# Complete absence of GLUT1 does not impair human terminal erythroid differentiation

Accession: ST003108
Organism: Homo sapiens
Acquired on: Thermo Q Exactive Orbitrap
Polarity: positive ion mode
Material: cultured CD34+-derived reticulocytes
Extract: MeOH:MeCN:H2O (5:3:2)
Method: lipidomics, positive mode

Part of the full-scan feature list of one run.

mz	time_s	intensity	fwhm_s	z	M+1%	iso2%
256.1755	7	1.0e4	7	-	-	-
141.0052	7	8.6e3	7	-	-	-
452.3217	8	8.9e3	7	-	-	-
281.9519	9	1.1e4	5	-	-	-
215.1271	9	7.8e3	7	-	-	-
242.0230	9	1.1e4	8	-	-	-
202.9735	9	9.2e3	6	-	-	-
238.0151	9	8.5e3	6	-	-	-
341.1086	10	1.3e4	5	-	-	-
144.9821	10	9.9e3	3	-	-	-
386.8420	20	1.6e5	5	-	-	-
191.0765	20	1.6e5	6	-	-	-
243.1829	22	1.7e5	5	-	-	-
366.0405	22	1.6e5	6	-	-	-
493.2995	22	1.4e5	6	-	-	-
567.9419	22	1.4e5	5	-	-	-
298.6642	22	1.2e5	4	-	-	-
131.1180	23	1.6e5	155	-	-	-
507.3402	23	1.4e5	4	-	-	-
545.9590	23	1.4e5	8	-	-	-
237.1123	23	1.2e5	5	-	-	-
206.0553	23	1.1e5	8	-	-	-
255.1126	23	1.1e5	4	-	-	-
355.1497	23	9.5e4	5	-	-	-
170.0942	23	8.6e4	26	-	-	-
211.1414	23	7.2e4	6	-	-	-
148.0604	23	6.8e4	10	-	-	-
457.1984	24	1.5e5	14	-	-	-
428.0366	24	1.5e5	21	-	-	-
299.1574	24	9.0e4	13	-	-	-
272.0177	24	8.7e4	16	-	-	-
441.2244	24	5.5e4	14	-	-	-
159.0417	24	5.1e4	14	-	-	-
399.1776	24	5.0e4	12	-	-	-
378.9585	24	4.2e4	6	-	-	-
158.0403	24	4.0e4	10	-	-	-
439.1879	25	1.5e5	14	-	-	-
505.1988	25	1.2e5	12	-	-	-
261.1093	25	1.0e5	4	-	-	-
333.1462	25	6.1e4	9	-	-	-
156.0788	25	5.5e4	35	-	-	-
317.1721	25	5.5e4	9	-	-	-
426.9858	25	3.4e4	25	-	-	-
235.1334	27	5.2e4	5	-	-	-
336.1428	27	3.5e4	5	-	-	-
243.0263	27	2.9e4	22	-	-	-
252.1630	28	9.9e4	16	-	-	-
499.2457	28	7.6e4	16	-	-	-
168.9896	28	7.6e4	29	-	-	-
140.9948	28	3.4e4	29	-	-	-
290.9782	28	2.3e4	22	-	-	-
331.1305	29	1.3e5	7	-	-	-
140.0682	29	8.4e4	14	-	-	-
441.1312	29	5.7e4	9	-	-	-
329.1493	29	3.8e4	10	-	-	-
469.2008	29	3.7e4	7	-	-	-
325.2001	29	2.7e4	5	-	-	-
154.1202	31	1.1e5	52	-	-	-
140.1046	32	1.3e5	147	-	-	-
288.1571	32	9.9e4	4	-	-	-
239.1265	32	7.1e4	7	-	-	-
229.0474	32	5.8e4	32	-	-	-
180.9784	32	3.0e4	59	-	-	-
362.7589	32	2.9e4	20	-	-	-
451.2093	33	8.4e4	7	-	-	-
469.3638	33	5.2e4	9	-	-	-
128.1071	33	3.8e4	137	-	-	-
158.1540	33	3.3e4	7	-	-	-
304.9660	33	2.3e4	22	-	-	-
363.1568	33	1.8e4	14	-	-	-
287.2442	34	1.4e5	27	1	14	-
179.1067	34	1.2e5	4	-	-	-
430.2437	34	1.2e5	4	-	-	-
266.1387	34	1.1e5	4	-	-	-
329.0067	34	7.2e4	26	-	-	-
253.1436	34	3.1e4	5	-	-	-
235.0498	34	3.0e4	43	-	-	-
268.9711	34	1.9e4	17	-	-	-
223.0637	36	1.3e5	7	-	-	-
868.5526	37	1.1e5	8	1	52	-
776.2295	37	1.9e4	43	-	-	-
724.5105	37	1.8e4	10	-	-	-
298.1873	38	8.0e4	26	-	-	-
510.2727	38	7.8e4	4	-	-	-
227.1277	38	5.2e4	7	-	-	-
149.0598	38	4.7e4	14	-	-	-
277.2158	38	2.5e4	17	-	-	-
219.1381	38	2.1e4	10	-	-	-
146.1652	41	1.2e5	72	-	-	-
985.2350	41	2.9e4	78	-	-	-
144.1020	41	1.8e4	55	-	-	-
239.1222	41	1.6e4	7	-	-	-
473.2648	42	1.6e5	7	1	31	-
453.1673	42	1.0e5	5	-	-	-
415.2114	42	5.4e4	5	-	-	-
302.1962	42	2.4e4	8	-	-	-
188.1758	44	1.1e5	44	-	-	-
280.9548	44	3.4e4	46	-	-	-
166.0545	44	1.6e4	26	-	-	-
297.1592	45	6.5e4	32	-	-	-
395.2425	45	3.8e4	7	-	-	-
193.1224	45	3.8e4	8	-	-	-
299.0615	45	1.7e4	18	-	-	-
198.9890	45	1.3e4	10	-	-	-
455.3115	46	1.3e5	5	-	-	-
240.9754	46	2.0e4	43	-	-	-
1040.2438	46	1.6e4	23	-	-	-
343.2955	47	1.5e5	4	-	-	-
240.2321	47	5.5e4	5	-	-	-
272.2582	47	4.9e4	5	-	-	-
209.1536	47	3.4e4	138	-	-	-
297.1696	47	2.8e4	5	-	-	-
228.2686	49	2.1e4	5	-	-	-
908.2379	49	1.6e4	13	-	-	-
298.9233	49	1.4e4	13	-	-	-
142.0350	50	4.2e4	81	-	-	-
206.0775	50	2.6e4	53	-	-	-
271.2744	50	2.5e4	7	-	-	-
278.9556	50	2.0e4	22	-	-	-
1057.2813	50	1.8e4	36	-	-	-
166.0514	51	3.2e4	73	-	-	-
363.1566	51	1.8e4	8	-	-	-
315.1908	51	1.5e4	5	-	-	-
198.0311	51	1.4e4	17	-	-	-
347.1828	51	1.4e4	17	-	-	-
649.1244	51	1.3e4	7	-	-	-
234.0522	53	1.5e5	44	-	-	-
257.2335	53	1.2e5	38	-	-	-
285.2901	53	9.3e4	8	-	-	-
233.0544	53	6.2e4	47	-	-	-
167.0485	53	4.7e4	65	-	-	-
183.0616	53	3.2e4	69	-	-	-
241.0495	53	2.5e4	59	-	-	-
309.1824	53	1.9e4	17	-	-	-
184.1333	53	1.7e4	27	-	-	-
197.1285	53	1.3e4	13	-	-	-
157.0972	53	1.1e4	16	-	-	-
271.2267	54	9.3e4	21	1	20	-
467.3482	54	6.9e4	5	-	-	-
241.0256	54	4.6e4	94	-	-	-
179.0353	54	3.4e4	89	-	-	-
467.3958	54	3.3e4	5	-	-	-
1176.2096	54	2.5e4	60	-	-	-
243.2180	54	1.7e4	25	-	-	-
181.0330	54	1.4e4	14	-	-	-
415.1515	54	1.4e4	10	-	-	-
834.2161	54	1.4e4	18	-	-	-
281.2474	54	1.3e4	6	-	-	-
560.3795	55	1.4e5	4	-	-	-
907.2594	55	2.1e4	67	-	-	-
969.2052	55	1.5e4	10	-	-	-
1058.2759	55	1.4e4	20	-	-	-
516.3533	57	1.5e5	4	-	-	-
293.2088	57	4.6e4	23	-	-	-
1054.2966	57	2.0e4	52	1	92	-
258.2370	57	1.9e4	25	-	-	-
1042.2438	57	1.7e4	18	-	-	-
191.1794	57	1.5e4	7	-	-	-
183.1129	57	1.3e4	14	-	-	-
172.1525	57	1.2e4	13	-	-	-
449.3379	57	1.2e4	8	-	-	-
419.7746	58	2.2e4	7	-	-	-
184.0456	58	2.0e4	51	-	-	-
221.1236	58	1.4e4	9	-	-	-
248.2375	58	1.3e4	12	-	-	-
185.1285	59	1.6e4	16	-	-	-
243.1185	59	1.5e4	12	-	-	-
270.3155	60	6.0e4	8	-	-	-
172.9757	60	3.5e4	89	-	-	-
838.5422	60	1.9e4	7	-	-	-
352.2245	62	7.4e4	10	-	-	-
199.0390	62	2.8e4	72	-	-	-
250.0607	62	2.5e4	36	-	-	-
236.2372	62	2.0e4	12	-	-	-
209.1280	62	1.6e4	31	-	-	-
174.0311	62	1.6e4	16	-	-	-
258.0886	62	1.2e4	12	-	-	-
267.2795	63	1.2e5	6	-	-	-
222.0550	63	5.5e4	69	-	-	-
279.2318	63	4.9e4	107	-	-	-
231.0387	63	4.4e4	47	-	-	-
807.5185	63	3.0e4	5	2	93	-
139.0179	63	2.0e4	42	-	-	-
180.1471	63	1.9e4	31	-	-	-
191.0100	63	1.6e4	10	-	-	-
157.0045	63	1.6e4	20	-	-	-
669.2209	63	1.2e4	13	-	-	-
763.4922	64	5.9e4	5	2	77	-
785.5056	64	5.7e4	6	2	70	-
1178.2092	64	2.7e4	84	-	-	-
704.2113	64	2.2e4	77	-	-	-
187.1441	64	1.4e4	13	-	-	-
719.4659	66	8.5e4	7	2	82	-
741.4789	66	8.0e4	7	2	64	-
225.0429	66	4.1e4	5	-	-	-
278.1793	66	4.1e4	111	-	-	-
299.0617	66	3.7e4	10	-	-	-
175.9853	66	3.6e4	86	-	-	-
235.2056	66	3.0e4	10	-	-	-
217.0257	66	2.4e4	64	-	-	-
1119.2419	66	2.1e4	52	-	-	-
202.1437	66	1.5e4	27	-	-	-
218.0096	66	1.4e4	20	-	-	-
140.0019	67	1.5e5	100	-	-	-
170.2529	67	1.4e5	5	-	-	-
212.2372	67	1.1e5	5	-	-	-
297.0825	67	1.0e5	7	-	-	-
697.4530	67	7.7e4	8	2	71	-
675.4400	67	7.5e4	7	2	62	-
237.1121	67	6.7e4	8	-	-	-
163.0753	67	5.6e4	113	-	-	-
158.0126	67	5.4e4	87	-	-	-
177.0435	67	4.1e4	126	-	-	-
244.1030	67	4.1e4	91	-	-	-
224.0627	67	3.0e4	5	-	-	-
173.1285	67	2.9e4	132	-	-	-
169.1335	67	2.7e4	67	-	-	-
986.2345	67	2.7e4	77	-	-	-
343.1534	67	2.2e4	12	-	-	-
174.1125	67	1.9e4	57	-	-	-
152.1070	67	1.7e4	26	-	-	-
219.0540	67	1.5e4	23	-	-	-
215.1643	67	1.3e4	12	-	-	-
151.0866	67	1.3e4	10	-	-	-
200.9966	68	1.5e5	120	-	-	-
653.4267	68	7.0e4	8	2	73	-
176.9831	68	5.4e4	99	-	-	-
631.9151	68	4.9e4	5	-	-	-
157.9746	68	4.7e4	104	-	-	-
161.0659	68	4.0e4	112	-	-	-
631.4132	68	3.7e4	5	-	-	-
609.4003	68	3.3e4	5	-	-	-
1177.2104	68	2.9e4	77	-	-	-
153.1023	68	2.8e4	91	-	-	-
365.1357	68	2.2e4	8	-	-	-
233.0342	68	2.0e4	31	-	-	-
277.2162	68	1.9e4	13	-	-	-
309.2270	68	1.8e4	33	-	-	-
203.0763	68	1.6e4	22	-	-	-
281.1745	68	1.6e4	20	-	-	-
183.1380	68	1.6e4	9	-	-	-
198.1490	68	1.5e4	18	-	-	-
197.1173	68	1.4e4	27	-	-	-
167.1180	68	1.3e4	23	-	-	-
227.1061	70	3.0e4	72	-	-	-
355.2878	70	2.5e4	69	-	-	-
1179.2082	70	1.9e4	53	-	-	-
299.1645	70	1.6e4	7	-	-	-
239.1642	70	1.5e4	20	-	-	-
487.1879	70	1.5e4	22	-	-	-
248.2373	70	1.3e4	10	-	-	-
630.1931	71	2.1e4	44	-	-	-
232.0365	71	1.8e4	33	-	-	-
983.2758	71	1.8e4	38	-	-	-
229.1436	71	1.8e4	33	-	-	-
186.1125	71	1.4e4	29	-	-	-
241.0859	72	1.5e5	103	-	-	-
255.2794	72	6.3e4	5	-	-	-
185.0821	72	5.5e4	99	-	-	-
201.0023	72	3.1e4	91	-	-	-
373.1209	73	1.6e5	5	-	-	-
616.4630	73	1.5e5	7	-	-	-
357.1469	73	1.4e5	5	-	-	-
262.2529	73	1.1e5	13	1	21	-
254.2477	73	8.2e4	4	-	-	-
400.2219	73	3.5e4	13	-	-	-
313.1433	75	1.4e5	46	1	24	-
509.3264	75	7.8e4	7	-	-	-
335.1253	75	7.2e4	26	-	-	-
221.1537	75	7.1e4	7	-	-	-
351.0993	75	6.6e4	31	-	-	-
392.2878	75	4.1e4	55	-	-	-
360.2295	75	3.9e4	12	-	-	-
583.3953	75	3.8e4	5	-	-	-
246.1372	75	3.6e4	111	-	-	-
1056.2882	75	2.0e4	50	-	-	-
474.2685	75	1.7e4	18	-	-	-
173.0962	75	1.4e4	13	-	-	-
448.3633	76	1.2e5	5	-	-	-
297.2423	76	4.8e4	118	-	-	-
366.2403	76	3.0e4	10	-	-	-
159.9700	76	1.9e4	51	-	-	-
242.0892	76	1.8e4	42	-	-	-
612.4134	77	1.6e5	5	-	-	-
268.2634	77	1.6e5	4	-	-	-
385.2733	77	7.1e4	5	-	-	-
290.2689	77	6.0e4	98	-	-	-
223.0967	77	5.8e4	5	-	-	-
265.1434	77	4.3e4	99	-	-	-
249.0630	77	3.4e4	55	-	-	-
219.2108	77	3.3e4	9	-	-	-
192.0736	77	2.3e4	7	-	-	-
165.0911	77	1.5e4	10	-	-	-
341.1746	77	1.4e4	12	-	-	-
267.1719	79	1.3e5	7	-	-	-
550.2776	79	1.2e5	14	1	29	-
248.0651	79	6.3e4	48	-	-	-
202.0924	79	5.9e4	98	-	-	-
190.0121	79	4.6e4	47	-	-	-
194.1176	79	4.5e4	146	-	-	-
176.1394	79	3.7e4	107	-	-	-
576.3702	79	3.5e4	8	-	-	-
185.1173	79	2.1e4	59	-	-	-
445.1202	79	1.6e4	31	-	-	-
219.1743	79	1.5e4	10	-	-	-
1030.6882	80	1.4e5	5	-	-	-
299.3057	80	1.3e5	4	-	-	-
288.2534	80	4.5e4	57	-	-	-
192.0074	80	2.0e4	34	-	-	-
462.2930	80	1.8e4	14	-	-	-
258.0021	80	1.6e4	40	-	-	-
754.4841	81	1.2e5	4	-	-	-
391.7797	81	1.2e5	8	-	-	-
782.5517	81	1.1e5	9	1	51	-
398.3263	81	1.0e5	5	-	-	-
457.3038	81	8.4e4	10	-	-	-
280.2635	81	6.8e4	9	-	-	-
221.1234	81	1.8e4	14	-	-	-
260.0568	81	1.7e4	38	-	-	-
291.2531	83	1.3e5	5	-	-	-
578.2726	83	4.6e4	14	-	-	-
183.0099	83	3.8e4	115	-	-	-
576.2933	83	2.9e4	14	-	-	-
240.0276	83	1.8e4	40	-	-	-
660.3527	83	1.7e4	18	-	-	-
239.1276	83	1.6e4	16	-	-	-
267.1591	83	1.5e4	44	-	-	-
371.1626	84	1.6e5	5	-	-	-
387.1364	84	1.6e5	5	-	-	-
235.1694	84	6.2e4	7	-	-	-
230.1752	84	1.7e4	50	-	-	-
242.2478	85	1.3e5	8	-	-	-
386.3263	85	1.1e5	7	-	-	-
298.2741	85	4.7e4	9	-	-	-
846.5483	85	4.0e4	10	-	-	-
143.0551	85	2.3e4	67	-	-	-
202.9941	85	2.0e4	65	-	-	-
183.1380	85	1.8e4	17	-	-	-
169.1223	85	1.6e4	35	-	-	-
182.0221	85	1.6e4	47	-	-	-
341.3050	87	1.5e5	12	1	25	-
632.1711	87	1.1e5	35	1	41	-
325.3213	87	8.4e4	5	-	-	-
523.3417	87	8.4e4	4	-	-	-
528.2934	87	6.4e4	8	-	-	-
170.1175	87	5.5e4	150	-	-	-
254.2478	87	5.1e4	5	-	-	-
467.2789	87	4.8e4	7	-	-	-
485.2889	87	4.8e4	8	-	-	-
175.0011	87	2.2e4	47	-	-	-
630.1951	87	2.1e4	8	-	-	-
567.3446	87	2.0e4	10	-	-	-
418.2112	88	1.3e5	8	-	-	-
616.1766	88	1.0e5	67	1	40	-
247.2419	88	6.9e4	9	-	-	-
321.2400	88	6.5e4	12	-	-	-
494.3241	88	6.3e4	7	-	-	-
668.0737	88	5.9e4	5	-	-	-
424.2195	88	5.8e4	9	-	-	-
316.2846	88	4.9e4	9	-	-	-
253.2525	88	4.8e4	9	-	-	-
440.1934	88	4.8e4	8	-	-	-
263.2368	88	4.7e4	18	-	-	-
638.3884	88	3.8e4	14	-	-	-
337.2130	88	3.1e4	17	-	-	-
139.0754	88	2.1e4	52	-	-	-
197.0220	88	1.9e4	46	-	-	-
241.1798	88	1.8e4	60	-	-	-
211.1692	88	1.7e4	39	-	-	-
452.2769	89	1.3e5	5	-	-	-
559.3031	89	9.9e4	9	-	-	-
281.2474	89	7.7e4	10	-	-	-
485.3579	89	3.3e4	12	-	-	-
245.2264	89	2.1e4	20	-	-	-
355.3029	91	1.2e5	8	-	-	-
475.3027	91	9.0e4	7	-	-	-
272.2582	91	7.0e4	8	-	-	-
574.3164	91	5.4e4	16	1	46	-
355.0697	91	3.8e4	24	-	-	-
372.1009	91	3.6e4	25	-	-	-
158.0489	91	3.4e4	91	-	-	-
134.1176	91	3.0e4	137	-	-	-
419.3153	91	2.6e4	26	-	-	-
413.2314	91	2.0e4	26	-	-	-
329.0055	91	1.8e4	10	-	-	-
210.0841	91	1.6e4	8	-	-	-
299.0616	92	1.1e5	8	-	-	-
341.1086	92	1.0e5	5	-	-	-
776.5721	92	9.7e4	5	-	-	-
558.3792	92	6.8e4	10	-	-	-
511.3034	92	6.7e4	7	-	-	-
642.3423	92	5.6e4	16	1	42	-
820.5979	92	5.3e4	5	-	-	-
351.2431	92	2.7e4	8	-	-	-
237.1486	92	2.0e4	8	-	-	-
1055.2968	92	1.9e4	16	-	-	-
267.1954	92	1.8e4	44	-	-	-
152.1070	92	1.7e4	17	-	-	-
412.3417	93	1.5e5	4	-	-	-
1051.7144	93	1.4e5	9	1	54	-
